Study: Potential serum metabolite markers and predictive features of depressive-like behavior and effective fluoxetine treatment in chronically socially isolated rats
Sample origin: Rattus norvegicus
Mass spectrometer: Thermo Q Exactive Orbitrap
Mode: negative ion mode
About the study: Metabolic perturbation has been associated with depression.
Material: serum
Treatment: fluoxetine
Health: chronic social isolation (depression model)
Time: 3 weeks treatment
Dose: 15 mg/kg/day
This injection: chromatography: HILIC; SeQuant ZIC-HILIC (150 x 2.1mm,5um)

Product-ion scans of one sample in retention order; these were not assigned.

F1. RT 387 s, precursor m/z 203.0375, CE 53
ABUNDANT (> 40 %):
115.0222	203.0370
LESS ABUNDANT (10–40 %):
85.0145	91.9730	91.9781

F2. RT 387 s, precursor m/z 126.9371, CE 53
ABUNDANT (> 40 %):
51.3953	51.4368	59.4112	61.6053	64.1737	71.6703	82.9461	90.6163

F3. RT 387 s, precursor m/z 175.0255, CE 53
ABUNDANT (> 40 %):
69.9570	74.9665	87.0094	88.0128	91.9735	108.8652
LESS ABUNDANT (10–40 %):
91.9790

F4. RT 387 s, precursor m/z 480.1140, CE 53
ABUNDANT (> 40 %):
61.9882	73.0730	139.9941	149.9215	246.0312	262.1892	321.2117	447.5457

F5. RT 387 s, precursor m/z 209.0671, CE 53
ABUNDANT (> 40 %):
50.3874	61.9514	83.6120	91.9754	101.3675	122.4765	126.7288	177.2498

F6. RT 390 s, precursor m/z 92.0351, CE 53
ABUNDANT (> 40 %):
92.0353
LESS ABUNDANT (10–40 %):
50.7113	51.3369	54.9423	59.4092	68.5148	69.2024	73.3131

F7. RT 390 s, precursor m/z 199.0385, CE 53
ABUNDANT (> 40 %):
51.6820	54.3522	59.4823	75.0205	81.3705	155.8246

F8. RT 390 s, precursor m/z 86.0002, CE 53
ABUNDANT (> 40 %):
86.0001
LESS ABUNDANT (10–40 %):
52.7743	53.9987	59.8058	64.0831	77.7362

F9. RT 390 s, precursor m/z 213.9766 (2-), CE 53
ABUNDANT (> 40 %):
79.9578	117.0361	134.0204	173.9987	268.0374
LESS ABUNDANT (10–40 %):
54.1710	56.9713	59.6758	83.0143	102.6522	115.5992	119.0415	124.3801	129.4804	227.0758	258.7693

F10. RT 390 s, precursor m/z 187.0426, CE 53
ABUNDANT (> 40 %):
115.0225	187.0435
LESS ABUNDANT (10–40 %):
54.3674	58.7605	95.8250	152.9109

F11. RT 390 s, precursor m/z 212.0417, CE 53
ABUNDANT (> 40 %):
55.4657	65.9176	68.7672	70.5890	70.8389	79.9577	93.9634	96.4283

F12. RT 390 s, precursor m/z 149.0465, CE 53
ABUNDANT (> 40 %):
59.0137	60.0170	91.9766	102.0291

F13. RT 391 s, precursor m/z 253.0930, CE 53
ABUNDANT (> 40 %):
64.0711	89.0253	111.0859	125.0591	163.9062

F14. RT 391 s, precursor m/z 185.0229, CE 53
ABUNDANT (> 40 %):
63.0089	80.8901	86.0742	158.8552

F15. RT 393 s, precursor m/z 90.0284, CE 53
ABUNDANT (> 40 %):
90.0284
LOW ABUNDANCE (≤ 10 %):
52.9700	64.8818	72.0170

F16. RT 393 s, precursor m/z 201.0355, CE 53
ABUNDANT (> 40 %):
121.0679	125.0726	128.0722	158.8274

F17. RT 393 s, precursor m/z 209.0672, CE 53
ABUNDANT (> 40 %):
55.0281	70.0210	79.9579	142.9584	153.1963

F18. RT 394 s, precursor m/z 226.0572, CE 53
ABUNDANT (> 40 %):
67.5651	72.7264	74.7820	91.9728	91.9780	100.4780	175.6114
LESS ABUNDANT (10–40 %):
52.1861	53.5316	57.5587	60.5002	94.9930

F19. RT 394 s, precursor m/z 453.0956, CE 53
ABUNDANT (> 40 %):
57.0362	91.9769	229.8952	364.1149	393.9866	417.1202
LESS ABUNDANT (10–40 %):
84.0673

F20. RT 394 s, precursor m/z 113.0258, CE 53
ABUNDANT (> 40 %):
68.9957	69.0346
LESS ABUNDANT (10–40 %):
56.2950	57.5549	60.8066	113.0260

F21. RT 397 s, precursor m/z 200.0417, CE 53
ABUNDANT (> 40 %):
52.6430	53.3404	64.7613	98.4337	148.3736	150.7731	160.1395

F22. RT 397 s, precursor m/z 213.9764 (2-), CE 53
ABUNDANT (> 40 %):
79.9577	134.0203	173.9984
LESS ABUNDANT (10–40 %):
63.0239	65.0031	117.0360	134.5220	174.4997	268.0378	269.0413
LOW ABUNDANCE (≤ 10 %):
59.5387	66.0817	79.4265	83.0142	91.9739	107.0148	118.0395	122.0274	151.0042	171.0473	211.0405	213.9773

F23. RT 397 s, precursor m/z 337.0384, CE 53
ABUNDANT (> 40 %):
135.0463	337.0377
LESS ABUNDANT (10–40 %):
57.0380	65.0395	77.1037	79.9579	91.0559	93.0354	104.9245	109.0312	151.0419	184.1295	184.8756	257.0818	282.2193

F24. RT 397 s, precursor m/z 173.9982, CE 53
ABUNDANT (> 40 %):
79.9577	134.0205
LESS ABUNDANT (10–40 %):
63.0239	65.0032	91.9735	117.0359
LOW ABUNDANCE (≤ 10 %):
169.1205

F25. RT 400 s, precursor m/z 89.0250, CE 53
ABUNDANT (> 40 %):
89.0250
LOW ABUNDANCE (≤ 10 %):
71.0138	87.0094

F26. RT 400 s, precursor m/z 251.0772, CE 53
ABUNDANT (> 40 %):
52.0291	52.9707	77.9009	103.8997

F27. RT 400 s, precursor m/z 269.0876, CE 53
ABUNDANT (> 40 %):
122.9574	157.1770	192.9885	209.1310	264.9165

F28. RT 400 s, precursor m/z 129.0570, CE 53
ABUNDANT (> 40 %):
67.6553	84.9437	101.9391	124.1684
LESS ABUNDANT (10–40 %):
55.7005

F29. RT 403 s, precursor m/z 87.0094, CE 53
ABUNDANT (> 40 %):
87.0093
LOW ABUNDANCE (≤ 10 %):
75.3721

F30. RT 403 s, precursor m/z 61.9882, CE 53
ABUNDANT (> 40 %):
61.9882

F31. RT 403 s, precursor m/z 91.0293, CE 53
ABUNDANT (> 40 %):
91.0291
LESS ABUNDANT (10–40 %):
60.9612	67.6218	71.2866	72.8586	78.6280

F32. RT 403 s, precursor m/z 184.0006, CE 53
ABUNDANT (> 40 %):
97.0049	97.9892
LESS ABUNDANT (10–40 %):
89.8877	113.0009	136.8190	140.0111

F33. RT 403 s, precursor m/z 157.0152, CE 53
ABUNDANT (> 40 %):
69.0346	89.0252	90.1171	91.9734
LESS ABUNDANT (10–40 %):
58.0572

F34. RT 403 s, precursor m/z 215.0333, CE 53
ABUNDANT (> 40 %):
53.9160	73.0373	79.6817	82.7552	191.0257	192.3496	213.3983

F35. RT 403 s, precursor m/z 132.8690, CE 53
ABUNDANT (> 40 %):
71.0139	115.0049	132.8690
LESS ABUNDANT (10–40 %):
72.9933

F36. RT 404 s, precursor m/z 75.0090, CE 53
ABUNDANT (> 40 %):
75.0089
LESS ABUNDANT (10–40 %):
54.4084	58.3446	59.8306	66.0792	71.3493

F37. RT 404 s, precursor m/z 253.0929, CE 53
ABUNDANT (> 40 %):
75.9434	78.8979	79.1094	90.0280

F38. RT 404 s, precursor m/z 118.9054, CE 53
ABUNDANT (> 40 %):
72.9933	75.0091
LESS ABUNDANT (10–40 %):
98.8680

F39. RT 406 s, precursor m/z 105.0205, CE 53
ABUNDANT (> 40 %):
72.9933	105.0206
LESS ABUNDANT (10–40 %):
59.0137	75.0090

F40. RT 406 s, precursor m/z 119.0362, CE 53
ABUNDANT (> 40 %):
72.9932	119.0363
LESS ABUNDANT (10–40 %):
75.0090	81.9988

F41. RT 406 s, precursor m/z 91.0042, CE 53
ABUNDANT (> 40 %):
54.1975	54.9295	66.0041	69.1603	77.8182	87.5988

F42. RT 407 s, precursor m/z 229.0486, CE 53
ABUNDANT (> 40 %):
53.9437	55.5575	79.9577	83.3170	196.0711

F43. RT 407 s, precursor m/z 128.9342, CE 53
ABUNDANT (> 40 %):
58.3008	60.5396	67.1289	76.8365

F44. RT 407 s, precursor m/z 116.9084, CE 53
ABUNDANT (> 40 %):
73.0297	99.9270
LESS ABUNDANT (10–40 %):
71.0504

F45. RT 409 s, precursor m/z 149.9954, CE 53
ABUNDANT (> 40 %):
54.5302	55.4573	58.8209	62.5554	69.4537	116.1969	119.9286	149.9955

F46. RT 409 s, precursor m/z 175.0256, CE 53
ABUNDANT (> 40 %):
91.9765
LESS ABUNDANT (10–40 %):
54.1477	56.7468	75.6621	78.5538	78.6170	88.0131	89.1889	92.5068	107.6070	107.8337	146.7464	172.7860

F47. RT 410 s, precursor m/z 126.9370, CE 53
ABUNDANT (> 40 %):
59.6357	60.2648	79.1942	82.9463	87.5845	89.7862	91.9722	107.2544

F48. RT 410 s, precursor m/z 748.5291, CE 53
ABUNDANT (> 40 %):
78.9594
LESS ABUNDANT (10–40 %):
295.7660	375.3742	475.4467
LOW ABUNDANCE (≤ 10 %):
76.9822

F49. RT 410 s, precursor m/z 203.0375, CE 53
ABUNDANT (> 40 %):
91.9729	115.0222	203.0381
LESS ABUNDANT (10–40 %):
56.0583	58.9928

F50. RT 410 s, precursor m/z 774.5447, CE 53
ABUNDANT (> 40 %):
78.9593	774.5441
LESS ABUNDANT (10–40 %):
91.9763	187.0091	756.1404

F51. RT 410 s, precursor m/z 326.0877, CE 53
ABUNDANT (> 40 %):
108.0469
LESS ABUNDANT (10–40 %):
107.0391	326.0895
LOW ABUNDANCE (≤ 10 %):
78.1015	87.9072

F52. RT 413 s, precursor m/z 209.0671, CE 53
ABUNDANT (> 40 %):
66.3262	107.6642	115.6843	167.3570

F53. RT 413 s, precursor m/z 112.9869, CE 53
ABUNDANT (> 40 %):
68.9958
LESS ABUNDANT (10–40 %):
51.4888	53.6538	55.4785	59.4423	62.6744	77.4702	92.2524	101.6368	102.8951

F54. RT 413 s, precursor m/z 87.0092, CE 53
ABUNDANT (> 40 %):
87.0093
LESS ABUNDANT (10–40 %):
57.4242	59.0136
LOW ABUNDANCE (≤ 10 %):
50.9113	53.8755	59.6427	63.4629

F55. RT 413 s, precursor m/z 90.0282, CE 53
ABUNDANT (> 40 %):
90.0283
LOW ABUNDANCE (≤ 10 %):
55.3220	57.3751	58.2955

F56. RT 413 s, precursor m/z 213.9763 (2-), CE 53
ABUNDANT (> 40 %):
79.9576
LESS ABUNDANT (10–40 %):
173.9985	268.0377
LOW ABUNDANCE (≤ 10 %):
55.5727	55.7298	56.3893	58.9519	120.0932	134.0203	150.3124	154.1894	163.3115	190.6525	211.0401	226.9491	239.0373	306.3104	312.1901	424.3922

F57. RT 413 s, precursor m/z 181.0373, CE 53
ABUNDANT (> 40 %):
138.0320	181.0382
LESS ABUNDANT (10–40 %):
69.0095
LOW ABUNDANCE (≤ 10 %):
113.9742

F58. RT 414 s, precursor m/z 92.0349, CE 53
ABUNDANT (> 40 %):
92.0351
LESS ABUNDANT (10–40 %):
63.3379	63.5096

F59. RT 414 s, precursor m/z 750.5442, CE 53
ABUNDANT (> 40 %):
78.9595
LESS ABUNDANT (10–40 %):
91.9773	601.6288
LOW ABUNDANCE (≤ 10 %):
498.9383

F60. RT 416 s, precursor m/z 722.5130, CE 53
ABUNDANT (> 40 %):
78.9595	722.5126
LESS ABUNDANT (10–40 %):
91.9760
LOW ABUNDANCE (≤ 10 %):
62.9640	75.0362	215.9750

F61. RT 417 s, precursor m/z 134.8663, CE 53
ABUNDANT (> 40 %):
91.9765	134.8668
LESS ABUNDANT (10–40 %):
51.9422	77.9003

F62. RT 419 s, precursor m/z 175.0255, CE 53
ABUNDANT (> 40 %):
87.0092
LESS ABUNDANT (10–40 %):
55.9278	72.7788	73.3007	147.5973	159.7920	162.8766
LOW ABUNDANCE (≤ 10 %):
88.2772

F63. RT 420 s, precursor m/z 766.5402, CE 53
ABUNDANT (> 40 %):
78.9594	766.5462
LESS ABUNDANT (10–40 %):
61.9946	91.9723	147.8393	283.2636	432.0961
